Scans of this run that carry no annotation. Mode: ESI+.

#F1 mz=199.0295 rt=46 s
(78.9972 6),(97.0077 17),(106.9920 58)
(125.0026 100),(158.0030 63),(168.9744 3)
(176.0134 31),(184.9694 6)

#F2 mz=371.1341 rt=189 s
(173.0962 41),(201.0909 47),(229.0858 41)
(243.1010 38),(247.0958 52),(261.1107 51)
(285.0092 51),(289.1071 71),(307.0841 51)
(307.1187 53),(321.1052 45),(325.1325 46)
(335.1136 70),(336.1101 45),(339.1223 44)
(353.1311 100),(354.1170 55),(371.1357 65)

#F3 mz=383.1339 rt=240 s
(189.0907 29),(213.0916 37),(227.1067 38)
(231.1008 40),(245.1162 31),(259.0969 40)
(273.1125 43),(287.0921 30),(301.1070 53)
(301.1434 30),(305.1044 34),(319.1186 74)
(337.1294 40),(347.1136 56),(351.1170 40)
(365.1277 75),(365.1661 31),(383.1372 100)

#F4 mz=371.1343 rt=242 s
(159.0807 64),(173.0960 61),(175.0753 59)
(201.0909 76),(205.0858 55),(215.1067 55)
(219.1013 60),(233.0805 61),(247.0952 76)
(261.1123 88),(275.0916 76),(289.1074 82)
(293.1032 69),(307.1182 100),(335.1124 81)
(335.1494 55),(353.1268 85),(371.1313 77)

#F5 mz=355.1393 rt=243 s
(117.0545 65),(161.0963 43),(175.0754 41)
(189.0912 48),(203.1068 55),(217.0857 45)
(227.1068 40),(231.1013 62),(245.1174 55)
(259.0953 43),(273.1123 63),(291.1235 83)
(309.1358 48),(319.1186 79),(323.1231 76)
(337.1319 100),(338.1249 41),(355.1446 84)

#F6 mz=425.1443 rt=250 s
(227.1077 39),(255.1016 48),(257.1157 40)
(273.1125 47),(283.0964 39),(301.1070 67)
(315.1234 47),(329.1027 48),(343.1181 60)
(347.1172 53),(361.1295 89),(375.1102 49)
(379.1430 60),(389.1201 78),(393.1207 55)
(407.1327 100),(407.1796 42),(425.1394 95)

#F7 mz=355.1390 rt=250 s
(175.0755 34),(177.0909 34),(189.0906 43)
(203.1064 48),(213.0919 36),(217.0857 43)
(231.1009 60),(245.1172 54),(259.0956 42)
(273.1121 65),(277.1083 52),(291.1236 64)
(309.1358 45),(319.1186 65),(323.1231 52)
(337.1317 100),(338.1241 34),(355.1423 75)

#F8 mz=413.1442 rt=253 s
(189.0910 47),(201.0915 48),(215.1068 48)
(229.0862 52),(243.1015 66),(257.1165 56)
(271.0966 57),(285.1121 58),(289.1076 73)
(303.1223 55),(317.1029 65),(331.1180 82)
(335.1135 65),(349.1295 100),(363.1086 53)
(367.1406 49),(377.1200 74),(395.1342 95)

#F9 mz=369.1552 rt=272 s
(173.0964 57),(189.0912 53),(203.1070 55)
(217.0861 54),(217.1223 56),(227.1080 59)
(231.1014 69),(245.1166 71),(259.1327 65)
(273.1127 59),(287.1278 84),(291.1234 59)
(305.1057 69),(305.1390 86),(315.1227 55)
(333.1337 97),(337.1382 76),(351.1470 100)

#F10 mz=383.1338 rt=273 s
(215.1069 52),(217.0869 49),(231.1018 58)
(245.1172 55),(259.0957 80),(273.1127 69)
(287.1279 51),(301.1073 66),(301.1434 61)
(305.1031 63),(319.1188 93),(319.1548 50)
(337.1294 54),(347.1130 60),(347.1500 67)
(351.1578 50),(365.1251 100),(365.1636 62)

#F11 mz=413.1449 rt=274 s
(159.0808 51),(189.0917 54),(215.1070 54)
(229.0864 52),(243.1015 77),(271.0959 63)
(285.1120 54),(289.1074 66),(303.1223 91)
(317.1019 72),(331.1178 73),(335.1133 62)
(349.1291 100),(359.1522 51),(363.1066 52)
(377.1205 85),(395.1293 79),(413.1400 52)

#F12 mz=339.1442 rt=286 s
(117.0547 98),(173.0963 47),(187.1119 48)
(201.0907 41),(203.1071 37),(215.1068 61)
(229.1225 52),(233.1167 43),(243.1012 37)
(257.1173 49),(261.1128 49),(275.1281 88)
(293.1392 43),(294.1350 41),(303.1224 68)
(307.1273 72),(321.1351 84),(339.1466 100)

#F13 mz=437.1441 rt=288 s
(227.1064 57),(253.1235 56),(285.1122 56)
(313.1082 56),(327.1236 61),(331.1197 54)
(341.1038 63),(341.1344 55),(355.1203 62)
(355.1552 77),(373.1263 96),(373.1758 54)
(391.1353 81),(401.1671 77),(405.1252 61)
(405.1715 71),(419.1357 100),(419.1843 99)

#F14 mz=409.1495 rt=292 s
(243.1014 37),(247.0826 33),(257.1178 40)
(267.1016 32),(285.1124 46),(299.1279 42)
(313.1071 36),(317.1404 34),(327.1233 50)
(327.1601 31),(331.1196 40),(345.1345 68)
(363.1447 53),(373.1260 53),(377.1283 45)
(391.1361 79),(391.1810 31),(409.1525 100)

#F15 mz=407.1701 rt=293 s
(211.1121 16),(241.1228 23),(255.1011 17)
(269.1180 20),(283.1331 28),(297.1464 16)
(311.1273 17),(315.1238 22),(329.1400 18)
(343.1184 26),(343.1555 37),(361.1274 21)
(361.1695 17),(371.1512 30),(375.1560 26)
(389.1249 26),(389.1674 44),(407.1738 100)

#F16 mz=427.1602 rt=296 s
(229.0867 65),(229.1227 61),(243.1020 72)
(257.1175 72),(271.0966 64),(285.1121 99)
(299.1276 63),(303.1225 80),(317.1387 68)
(331.1178 100),(345.1337 88),(349.1295 74)
(363.1452 94),(377.1234 68),(381.1584 65)
(391.1367 81),(409.1515 95),(427.1555 74)

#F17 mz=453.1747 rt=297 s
(269.1171 58),(283.1321 64),(287.1275 52)
(297.1123 55),(311.1276 71),(329.1394 52)
(339.1235 49),(343.1543 50),(357.1362 57)
(371.1494 84),(375.1476 57),(389.1654 98)
(403.1457 69),(407.1789 51),(417.1539 70)
(421.1591 53),(435.1728 100),(447.3472 59)

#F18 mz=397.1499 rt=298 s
(227.1075 64),(231.1020 49),(245.1174 50)
(255.1024 49),(259.0972 46),(269.1169 46)
(273.1125 75),(287.1277 69),(301.1071 65)
(315.1227 56),(319.1186 58),(333.1338 100)
(351.1450 62),(361.1283 68),(361.1664 47)
(365.1300 59),(379.1371 85),(397.1454 94)

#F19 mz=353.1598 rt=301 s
(157.1014 41),(187.1120 43),(201.0911 41)
(215.1070 55),(229.1225 58),(243.1377 43)
(257.1172 44),(271.1331 55),(275.1286 51)
(289.1093 48),(289.1439 77),(307.1182 41)
(307.1544 43),(317.1388 72),(321.1439 81)
(335.1128 54),(335.1508 90),(353.1637 100)

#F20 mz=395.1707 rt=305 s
(215.1071 42),(229.1227 43),(243.1015 42)
(271.1332 53),(285.1124 46),(285.1487 41)
(299.1284 48),(303.1241 40),(313.1435 56)
(317.1403 48),(331.1190 55),(331.1550 62)
(349.1656 42),(359.1505 66),(363.1548 45)
(377.1240 45),(377.1622 75),(395.1752 100)

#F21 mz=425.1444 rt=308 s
(215.1069 54),(227.1079 56),(241.1227 62)
(255.1023 55),(283.1331 66),(287.1280 63)
(301.1075 71),(301.1434 64),(315.1230 60)
(329.1387 67),(343.1557 61),(347.1129 69)
(361.1268 72),(361.1708 62),(389.1649 72)
(407.1336 55),(407.1806 73),(425.1400 100)

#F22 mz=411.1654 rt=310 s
(213.0914 47),(215.1071 46),(227.1073 50)
(241.1225 54),(269.1175 60),(273.1124 51)
(287.1276 71),(301.1076 47),(301.1436 52)
(315.1228 63),(329.1389 72),(333.1346 60)
(347.1508 73),(365.1612 54),(375.1451 83)
(379.1461 50),(393.1566 100),(411.1682 89)

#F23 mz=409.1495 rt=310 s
(215.1066 24),(239.1077 25),(243.1016 26)
(257.1173 28),(271.1314 26),(285.1109 26)
(299.1258 29),(303.1214 26),(327.1205 25)
(331.1164 32),(345.1325 40),(363.1426 36)
(373.1258 33),(373.1640 27),(377.1250 30)
(391.1346 50),(391.1768 26),(409.1470 100)

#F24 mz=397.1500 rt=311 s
(201.0903 36),(213.0915 40),(227.1072 37)
(231.1014 45),(245.1176 37),(259.0965 41)
(269.1173 36),(273.1125 55),(287.1278 49)
(301.1073 42),(315.1227 43),(319.1187 60)
(333.1339 68),(351.1432 47),(361.1281 50)
(361.1661 49),(365.1294 44),(379.1371 100)

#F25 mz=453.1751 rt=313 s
(83.0494 52),(109.0650 61),(227.1073 71)
(241.1231 62),(283.1298 52),(297.1121 56)
(311.1277 78),(315.1228 70),(329.1393 65)
(343.1558 58),(357.1342 66),(371.1510 73)
(375.1484 65),(389.1630 72),(417.1537 100)
(421.1568 70),(435.1677 90),(447.3474 64)

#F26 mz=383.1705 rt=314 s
(201.0914 64),(217.0864 64),(231.1016 65)
(241.1225 62),(245.1175 59),(259.1330 78)
(273.1125 59),(287.1277 73),(291.1237 66)
(301.1433 92),(305.1017 64),(305.1382 75)
(319.1187 59),(319.1544 94),(347.1498 97)
(365.1234 61),(365.1617 100),(383.1737 81)

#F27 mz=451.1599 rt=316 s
(109.0648 20),(211.1121 18),(267.1031 18)
(281.1168 21),(295.1325 21),(299.1276 22)
(327.1230 23),(341.1392 25),(345.1344 18)
(355.1171 19),(373.1287 21),(387.1404 27)
(401.1250 18),(415.1316 30),(419.1321 26)
(433.1441 40),(433.1970 19),(451.1544 100)

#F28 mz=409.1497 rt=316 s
(241.1227 28),(243.1021 25),(257.1173 29)
(285.1112 31),(285.1470 24),(299.1268 29)
(317.1376 26),(327.1212 28),(331.1170 30)
(345.1323 37),(345.1692 30),(363.1430 33)
(373.1270 32),(373.1644 32),(377.1252 24)
(391.1335 47),(391.1768 31),(409.1464 100)

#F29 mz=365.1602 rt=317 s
(157.1015 25),(187.1118 27),(213.1277 30)
(227.1073 30),(241.1224 38),(255.1386 28)
(273.1138 25),(273.1488 27),(283.1331 35)
(287.1285 40),(301.1120 25),(301.1436 57)
(305.1409 25),(319.1549 43),(329.1389 45)
(333.1435 35),(347.1511 66),(365.1626 100)

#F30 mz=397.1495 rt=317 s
(199.1122 39),(203.1068 40),(231.1017 49)
(245.1170 40),(255.1012 42),(273.1123 66)
(287.1278 53),(291.1231 39),(301.1069 63)
(315.1227 51),(315.1587 39),(319.1179 53)
(333.1342 65),(351.1434 40),(361.1285 44)
(361.1659 57),(379.1345 60),(397.1438 100)

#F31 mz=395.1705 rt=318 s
(215.1069 43),(229.1226 50),(243.1018 39)
(257.1170 48),(271.1331 59),(285.1483 40)
(299.1279 57),(303.1241 38),(313.1437 60)
(317.1396 52),(331.1547 83),(341.1393 41)
(349.1284 39),(349.1671 45),(359.1504 74)
(363.1554 44),(377.1619 93),(395.1746 100)

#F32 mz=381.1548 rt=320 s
(146.1176 37),(187.1119 34),(215.1071 39)
(229.1224 40),(243.1015 37),(257.1170 51)
(271.1330 52),(275.1281 35),(285.1125 43)
(289.1437 42),(299.1278 51),(303.1234 46)
(317.1389 70),(335.1498 50),(345.1340 53)
(349.1357 42),(363.1458 82),(381.1554 100)

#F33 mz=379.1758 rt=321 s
(227.1070 54),(241.1223 52),(255.1007 42)
(269.1538 45),(273.1127 43),(287.1287 51)
(301.1078 47),(301.1440 48),(315.1230 63)
(315.1595 71),(333.1335 59),(333.1702 43)
(343.1184 45),(343.1550 65),(347.1214 49)
(361.1286 78),(361.1673 91),(379.1807 100)

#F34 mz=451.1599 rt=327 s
(109.0650 21),(267.1366 24),(295.1321 26)
(299.1277 23),(309.1120 23),(327.1232 30)
(355.1161 21),(369.1334 25),(369.1724 25)
(373.1235 24),(373.1710 21),(387.1406 25)
(415.1383 25),(415.1839 21),(419.1296 22)
(433.1490 32),(433.2018 30),(451.1546 100)

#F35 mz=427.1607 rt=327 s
(173.0961 70),(215.1073 68),(227.1077 75)
(243.1019 70),(257.1174 75),(271.0985 81)
(285.1123 81),(289.1078 75),(299.1278 76)
(303.1222 96),(317.1051 73),(331.1180 99)
(331.1547 69),(345.1341 85),(349.1292 95)
(363.1455 100),(377.1209 70),(391.1333 86)

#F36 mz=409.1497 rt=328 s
(227.1068 30),(239.1070 30),(257.1174 32)
(285.1123 36),(285.1484 31),(299.1278 36)
(303.1230 34),(317.1393 32),(331.1181 37)
(331.1550 32),(345.1342 49),(345.1706 36)
(363.1448 38),(373.1686 42),(377.1236 31)
(391.1391 55),(391.1778 43),(409.1446 100)

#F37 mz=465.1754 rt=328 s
(83.0493 28),(189.0913 25),(239.1069 26)
(267.1383 27),(295.1323 32),(327.1237 30)
(341.1398 36),(355.1551 28),(359.1522 24)
(369.1321 25),(387.1440 29),(401.1606 38)
(419.1736 27),(429.1493 29),(433.1566 42)
(447.1634 55),(447.3437 31),(465.1805 100)

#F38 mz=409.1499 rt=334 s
(239.1073 30),(243.1016 34),(257.1168 33)
(285.1486 35),(299.1273 33),(313.1432 35)
(317.1391 35),(327.1595 38),(331.1178 42)
(331.1554 33),(345.1340 46),(345.1706 32)
(363.1413 34),(373.1659 39),(377.1242 33)
(391.1394 45),(391.1781 48),(409.1443 100)

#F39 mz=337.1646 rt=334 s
(157.1015 24),(199.1120 23),(203.1065 26)
(217.1223 28),(231.1011 28),(231.1377 30)
(245.1164 27),(245.1530 23),(255.1381 26)
(259.1334 26),(273.1130 25),(273.1487 42)
(291.1230 31),(291.1592 28),(301.1430 44)
(319.1179 33),(319.1549 58),(337.1683 100)

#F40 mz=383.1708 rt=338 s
(150.0551 58),(157.1012 56),(173.0962 63)
(203.1071 55),(217.1225 66),(231.1018 74)
(241.1232 67),(245.1172 75),(259.1333 79)
(273.1126 56),(273.1486 64),(287.1276 89)
(301.1434 91),(305.1386 93),(319.1542 100)
(347.1494 80),(365.1622 95),(383.1681 57)

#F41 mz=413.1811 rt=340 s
(95.0493 69),(107.0855 65),(109.0649 68)
(201.0909 66),(203.1065 68),(215.1073 69)
(243.1018 68),(257.1173 77),(271.1323 81)
(289.1075 66),(289.1433 81),(299.1272 66)
(317.1017 70),(317.1386 100),(331.1540 77)
(335.1477 81),(349.1272 84),(395.1794 66)

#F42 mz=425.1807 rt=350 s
(173.0961 65),(215.1074 67),(227.1079 65)
(241.1229 72),(255.1375 61),(269.1165 69)
(273.1120 62),(283.1324 83),(287.1277 63)
(301.1435 91),(315.1222 65),(329.1384 95)
(343.1543 81),(347.1494 90),(357.1336 60)
(361.1665 100),(389.1599 81),(407.1744 94)

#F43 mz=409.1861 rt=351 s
(84.0810 70),(215.1066 59),(243.1016 64)
(257.1166 69),(271.1326 62),(285.1119 68)
(285.1482 63),(299.1272 66),(313.1431 81)
(327.1592 67),(331.1172 66),(345.1347 70)
(345.1703 81),(363.1412 58),(373.1653 83)
(391.1298 85),(391.1828 99),(409.1886 100)

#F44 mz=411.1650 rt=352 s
(201.0911 47),(227.1074 59),(241.1236 50)
(245.1169 56),(255.1015 51),(269.1168 70)
(273.1121 54),(287.1276 80),(301.1427 51)
(315.1224 78),(319.1234 52),(329.1380 54)
(333.1334 87),(347.1490 59),(375.1415 66)
(379.1454 59),(393.1526 90),(411.1620 100)

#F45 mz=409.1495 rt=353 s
(215.1071 29),(239.1081 27),(257.1174 32)
(271.1328 27),(285.1121 28),(285.1483 36)
(299.1274 27),(303.1229 27),(313.1433 29)
(327.1587 34),(331.1176 29),(331.1543 34)
(345.1343 27),(345.1704 45),(373.1669 42)
(391.1375 37),(391.1772 49),(409.1474 100)

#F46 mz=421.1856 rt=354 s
(83.0493 35),(173.0959 34),(223.1133 36)
(241.1231 38),(255.1382 41),(269.1174 41)
(283.1321 37),(297.1483 42),(329.1386 40)
(339.1593 39),(343.1548 38),(357.1338 37)
(357.1716 56),(375.1418 34),(375.1830 34)
(385.1665 47),(403.1803 72),(421.1888 100)

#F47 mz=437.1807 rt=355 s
(159.0810 45),(211.1122 42),(253.1227 54)
(267.1390 46),(285.1121 49),(295.1324 48)
(299.1279 49),(313.1432 65),(327.1227 48)
(327.1569 54),(341.1390 52),(355.1547 53)
(359.1509 48),(373.1685 70),(391.1773 45)
(401.1583 56),(405.1615 47),(419.1713 100)

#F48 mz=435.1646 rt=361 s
(211.1123 13),(241.1224 14),(269.1174 14)
(283.1306 13),(297.1461 12),(311.1251 15)
(325.1412 14),(339.1209 15),(343.1527 13)
(353.1730 14),(357.1309 17),(371.1483 18)
(389.1555 15),(399.1866 15),(403.1442 29)
(417.1455 20),(417.1914 15),(435.1608 100)

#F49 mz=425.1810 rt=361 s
(203.1071 57),(227.1072 65),(241.1225 67)
(269.1168 64),(283.1331 68),(287.1277 70)
(301.1432 78),(311.1272 55),(315.1223 58)
(329.1387 85),(343.1544 66),(347.1493 80)
(357.1342 58),(361.1653 73),(375.1459 61)
(389.1578 63),(393.1590 59),(407.1729 100)

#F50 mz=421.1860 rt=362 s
(241.1231 29),(269.1172 32),(283.1326 34)
(297.1123 34),(297.1483 39),(311.1278 31)
(311.1642 33),(325.1432 37),(339.1591 42)
(343.1550 33),(357.1339 29),(357.1703 52)
(375.1390 29),(375.1853 35),(385.1651 43)
(403.1365 29),(403.1806 67),(421.1889 100)

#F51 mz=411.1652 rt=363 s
(173.0963 47),(199.1118 44),(227.1073 48)
(231.1020 45),(241.1222 44),(245.1169 46)
(269.1169 47),(273.1120 45),(287.1275 64)
(301.1433 50),(315.1224 70),(329.1382 54)
(333.1329 67),(347.1495 58),(361.1254 47)
(375.1396 43),(393.1527 68),(411.1608 100)

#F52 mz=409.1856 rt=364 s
(173.0963 56),(229.1225 55),(257.1168 54)
(267.1381 65),(271.1324 64),(285.1122 57)
(285.1480 69),(313.1429 72),(317.1388 56)
(327.1592 77),(331.1172 59),(331.1544 58)
(345.1703 90),(373.1647 91),(377.1678 72)
(391.1285 63),(391.1805 100),(409.1887 98)

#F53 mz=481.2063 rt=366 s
(95.0495 76),(105.0701 67),(109.0650 100)
(121.0650 69),(135.0805 72),(145.1014 69)
(151.0755 67),(185.0965 71),(203.1067 67)
(297.1485 69),(325.1431 77),(343.1542 67)
(403.1326 73),(417.1913 66),(445.1923 74)
(447.3457 86),(463.1529 72),(463.2141 84)

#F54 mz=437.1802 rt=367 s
(109.0651 13),(253.1229 12),(267.1377 14)
(285.1118 13),(285.1483 13),(295.1322 13)
(313.1429 16),(327.1591 14),(341.1390 18)
(355.1544 17),(359.1503 18),(373.1670 19)
(387.1430 13),(391.1771 13),(401.1556 18)
(405.1576 17),(419.1698 23),(437.1839 100)

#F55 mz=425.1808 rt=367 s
(109.0648 49),(199.1118 52),(227.1073 51)
(241.1232 55),(269.1170 49),(273.1119 49)
(283.1324 61),(287.1276 50),(301.1428 60)
(315.1216 58),(315.1588 58),(329.1387 100)
(343.1538 58),(347.1501 68),(361.1660 69)
(375.1446 62),(389.1579 66),(407.1705 81)

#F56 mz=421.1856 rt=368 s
(183.1167 29),(227.1076 29),(241.1225 34)
(255.1382 31),(269.1181 32),(283.1328 29)
(297.1480 33),(311.1276 27),(311.1640 28)
(325.1433 31),(339.1600 34),(343.1550 42)
(357.1700 59),(385.1649 52),(389.1692 36)
(403.1374 29),(403.1802 60),(421.1892 100)

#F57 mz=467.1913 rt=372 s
(107.0857 60),(109.0651 57),(119.0861 73)
(189.0910 57),(255.1024 55),(269.1171 67)
(283.1332 56),(311.1276 73),(325.1431 85)
(353.1414 54),(357.1327 67),(371.1495 100)
(389.1620 76),(399.1433 57),(403.1754 61)
(431.1650 82),(435.1705 62),(449.1827 97)

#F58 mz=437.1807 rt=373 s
(199.1117 24),(267.1387 25),(271.1323 28)
(281.1169 26),(295.1324 32),(299.1276 31)
(313.1430 41),(327.1593 27),(341.1384 36)
(355.1541 28),(359.1492 39),(373.1674 40)
(387.1410 25),(401.1535 32),(401.2059 28)
(405.1557 29),(419.1682 37),(437.1848 100)

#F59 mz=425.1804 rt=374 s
(109.0650 61),(199.1122 57),(201.0913 56)
(227.1074 57),(241.1230 69),(245.1172 60)
(269.1172 57),(283.1325 60),(287.1279 71)
(301.1432 93),(315.1586 61),(329.1384 100)
(347.1499 79),(361.1679 75),(375.1451 61)
(389.1582 72),(393.1567 57),(407.1693 96)

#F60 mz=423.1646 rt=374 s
(109.0652 25),(229.1227 26),(253.1234 29)
(267.1381 25),(271.1327 25),(285.1117 30)
(299.1275 31),(299.1641 29),(317.1388 27)
(327.1225 31),(327.1595 30),(331.1541 25)
(341.1756 28),(345.1338 38),(359.1491 35)
(387.1848 29),(405.1487 43),(423.1621 100)

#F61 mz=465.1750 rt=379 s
(107.0855 20),(109.0650 18),(145.1013 15)
(253.1218 17),(267.1376 17),(309.1479 16)
(313.1431 15),(327.1595 16),(341.1388 17)
(369.1314 19),(383.1885 16),(387.1418 19)
(401.1535 15),(401.2047 17),(419.1666 16)
(447.1514 15),(447.2148 18),(465.1689 100)

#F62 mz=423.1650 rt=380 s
(215.1061 21),(225.1279 23),(239.1078 23)
(257.1165 26),(299.1267 30),(299.1629 23)
(313.1421 25),(317.1371 22),(327.1220 28)
(327.1580 30),(341.1746 23),(345.1324 31)
(345.1702 30),(359.1463 35),(387.1854 30)
(405.1466 34),(405.2007 25),(423.1616 100)

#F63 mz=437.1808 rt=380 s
(145.1013 25),(211.1136 25),(225.1277 28)
(253.1223 26),(257.1171 31),(271.1330 27)
(295.1322 25),(299.1273 35),(313.1432 35)
(341.1388 36),(355.1525 31),(359.1498 34)
(373.1667 32),(377.1618 24),(401.1538 29)
(405.1542 28),(419.1695 45),(437.1850 100)

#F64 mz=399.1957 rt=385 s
(107.0858 12),(119.0857 9),(123.0806 9)
(173.0958 10),(201.0909 8),(212.0745 10)
(215.1080 10),(243.1014 11),(243.1379 9)
(257.1165 9),(261.1104 8),(275.1271 9)
(303.1222 11),(321.1328 10),(323.1464 11)
(335.1479 8),(363.1399 8),(399.1940 100)

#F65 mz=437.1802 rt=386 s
(171.1169 23),(211.1128 22),(215.1064 21)
(227.1075 21),(253.1224 26),(271.1326 24)
(285.1477 24),(299.1276 27),(313.1431 30)
(327.1587 23),(331.1540 21),(341.1381 23)
(359.1491 35),(373.1639 28),(391.1769 21)
(405.1567 23),(419.1666 34),(437.1838 100)

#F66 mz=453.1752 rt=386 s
(83.0493 67),(107.0856 84),(109.0649 91)
(157.1011 67),(227.1072 66),(269.1196 67)
(283.1329 70),(311.1273 78),(315.1221 78)
(329.1389 71),(339.1593 67),(343.1550 70)
(357.1321 90),(357.1718 82),(375.1429 87)
(403.1334 66),(421.1440 100),(435.1546 78)

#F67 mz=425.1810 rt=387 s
(203.1068 52),(213.0920 43),(255.1395 44)
(269.1170 54),(283.1326 56),(287.1276 56)
(301.1429 55),(311.1281 47),(315.1221 48)
(329.1381 64),(343.1544 47),(347.1500 58)
(361.1650 55),(375.1449 49),(389.1570 45)
(393.1584 45),(407.1702 64),(425.1859 100)

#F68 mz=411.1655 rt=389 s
(103.0755 36),(203.1066 43),(213.1273 37)
(227.1080 44),(229.1222 40),(241.1226 43)
(273.1119 47),(287.1277 47),(301.1429 45)
(305.1383 40),(315.1225 42),(315.1587 38)
(333.1333 62),(347.1503 46),(375.1400 39)
(375.1844 38),(393.1481 41),(411.1605 100)

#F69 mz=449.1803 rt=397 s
(107.0857 14),(109.0648 13),(119.0859 16)
(145.1012 13),(201.0915 13),(283.1324 16)
(311.1272 13),(325.1431 17),(339.1599 14)
(357.1698 14),(371.1472 21),(385.1617 17)
(385.2086 14),(403.1751 15),(417.1511 16)
(431.1626 24),(431.2221 14),(449.1791 100)

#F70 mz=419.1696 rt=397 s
(109.0651 12),(147.0807 12),(149.0237 16)
(157.1019 13),(253.1230 11),(267.1367 14)
(295.1316 12),(313.1420 13),(327.1573 12)
(337.1793 11),(341.1370 14),(355.1550 16)
(355.1884 13),(373.1613 13),(387.1448 15)
(401.1524 24),(401.1970 18),(419.1674 100)

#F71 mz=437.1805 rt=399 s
(109.0649 21),(123.0805 20),(189.0910 19)
(253.1222 20),(271.1326 21),(285.1483 19)
(299.1277 22),(313.1432 21),(327.1588 21)
(341.1385 25),(355.1543 24),(359.1492 27)
(373.1652 25),(401.1512 21),(401.2045 22)
(405.1536 19),(419.1642 40),(437.1782 100)

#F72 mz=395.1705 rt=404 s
(171.1170 36),(173.0961 36),(229.1226 43)
(243.1381 37),(257.1172 42),(271.1331 52)
(285.1484 43),(289.1435 39),(299.1276 64)
(299.1640 36),(317.1387 62),(331.1539 60)
(335.1497 35),(345.1335 42),(349.1640 40)
(359.1488 49),(377.1559 61),(395.1671 100)

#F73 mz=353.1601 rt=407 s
(145.1013 26),(159.1171 30),(173.0964 27)
(187.1119 33),(215.1071 35),(229.1228 37)
(233.1175 26),(243.1381 27),(247.1331 30)
(273.1845 25),(275.1273 47),(289.1431 34)
(307.1536 31),(317.1379 28),(321.1345 28)
(335.1478 41),(335.1850 30),(353.1577 100)

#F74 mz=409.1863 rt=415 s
(109.0649 44),(157.1013 49),(211.1122 44)
(229.1225 50),(243.1378 51),(257.1538 46)
(285.1485 62),(299.1274 49),(299.1639 48)
(313.1429 66),(327.1595 49),(331.1542 95)
(345.1702 76),(359.1494 59),(363.1811 52)
(373.1649 81),(377.1635 51),(391.1774 100)

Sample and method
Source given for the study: environmental samples
Instrument: Q-Exactive
Preparation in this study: Dissolved organic matter extracts analysed by untargeted LC-MS/MS on a Q-Exactive instrument.
Material: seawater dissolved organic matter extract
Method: Q-Exactive LC-MS/MS
Study: DOM Scripps Pier - 02162016
Tags: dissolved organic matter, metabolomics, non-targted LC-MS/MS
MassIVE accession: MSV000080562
